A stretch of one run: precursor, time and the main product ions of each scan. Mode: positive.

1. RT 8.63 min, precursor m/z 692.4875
-----
{95.085, 30}
{109.101, 30}
{111.116, 32}
{221.226, 29}
{239.236, 128}
{280.262, 34}
{313.273, 72}
{480.299, 36}
{549.487, 645}
{550.490, 405}
{551.502, 999}
{552.504, 331}
{553.508, 104}
{690.507, 172}
-----

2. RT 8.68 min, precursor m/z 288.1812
-----
{63.952, 90}
{130.069, 78}
{138.143, 80}
{146.061, 227}
{158.140, 98}
{174.008, 77}
{175.063, 236}
{186.052, 132}
{188.072, 137}
{202.079, 80}
{248.890, 75}
{273.217, 128}
{286.180, 999}
{286.308, 206}
-----

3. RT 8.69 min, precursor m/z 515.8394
-----
{166.092, 652}
{209.112, 673}
{221.146, 586}
{327.988, 565}
{344.811, 608}
{395.224, 966}
{395.734, 510}
{407.891, 532}
{418.362, 630}
{469.280, 554}
{482.786, 510}
{507.345, 543}
{507.846, 999}
{513.336, 684}
-----

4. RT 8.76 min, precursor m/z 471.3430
-----
{135.008, 735}
{140.069, 624}
{144.080, 624}
{184.887, 624}
{188.112, 597}
{238.795, 707}
{260.974, 638}
{295.197, 999}
{367.294, 610}
{450.231, 597}
{456.327, 735}
{468.298, 652}
{469.316, 999}
{469.393, 694}
-----

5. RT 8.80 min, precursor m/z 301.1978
-----
{124.121, 254}
{179.049, 134}
{191.823, 136}
{219.100, 134}
{240.238, 589}
{257.245, 652}
{258.249, 999}
{259.209, 145}
{259.251, 298}
{275.257, 287}
{283.058, 145}
{283.170, 175}
{284.174, 131}
{299.108, 177}
-----

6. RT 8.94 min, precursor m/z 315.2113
-----
{154.147, 730}
{170.924, 564}
{178.084, 525}
{190.082, 564}
{205.076, 602}
{205.921, 653}
{211.138, 551}
{227.124, 525}
{251.154, 704}
{286.900, 730}
{296.327, 576}
{299.905, 538}
{312.182, 564}
{313.208, 999}
-----

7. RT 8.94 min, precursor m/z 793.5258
-----
{128.957, 999}
{198.976, 836}
{200.024, 816}
{240.059, 897}
{338.106, 836}
{338.337, 877}
{349.201, 877}
{368.113, 917}
{503.144, 877}
{549.475, 897}
{577.510, 917}
{735.471, 836}
{756.486, 917}
{761.507, 836}
-----

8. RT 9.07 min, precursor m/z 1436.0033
-----
{313.048, 91}
{575.500, 581}
{576.508, 430}
{576.575, 93}
{577.516, 999}
{578.519, 210}
{712.502, 97}
{716.517, 137}
{718.536, 170}
{734.480, 95}
{740.507, 106}
{762.510, 97}
{1063.410, 109}
{1434.047, 97}
-----

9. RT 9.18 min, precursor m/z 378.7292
-----
{95.087, 698}
{115.080, 657}
{136.933, 671}
{155.087, 657}
{192.961, 698}
{245.151, 767}
{255.054, 643}
{267.267, 684}
{311.992, 684}
{320.203, 726}
{341.245, 753}
{341.307, 999}
{357.234, 657}
{367.262, 726}
-----

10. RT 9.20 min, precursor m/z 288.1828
-----
{140.104, 89}
{160.070, 92}
{160.141, 98}
{163.097, 89}
{167.047, 89}
{175.065, 211}
{184.098, 105}
{186.053, 147}
{188.072, 166}
{189.997, 84}
{202.086, 122}
{220.938, 216}
{273.221, 262}
{286.180, 999}
-----

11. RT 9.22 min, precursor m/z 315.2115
-----
{45.049, 674}
{80.056, 649}
{113.963, 701}
{117.948, 636}
{186.919, 584}
{188.074, 623}
{189.080, 545}
{222.773, 558}
{239.209, 752}
{256.053, 558}
{297.340, 623}
{313.179, 688}
{313.210, 999}
{313.356, 856}
-----

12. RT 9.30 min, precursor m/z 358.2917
-----
{123.117, 319}
{145.022, 302}
{153.064, 250}
{180.177, 290}
{241.066, 285}
{267.271, 999}
{283.178, 238}
{296.963, 227}
{306.258, 319}
{317.247, 285}
{338.352, 285}
{341.304, 656}
{356.218, 383}
{356.292, 267}
-----

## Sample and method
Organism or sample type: Pseudomonas
MS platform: maXis
Preparation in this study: Bacterial cultures extracted with ethyl acetate or methanol; LC-MS on a maXis qTOF.
Extract: methanol
Title: Pseudomonas Isolates HumanLung CF
Repository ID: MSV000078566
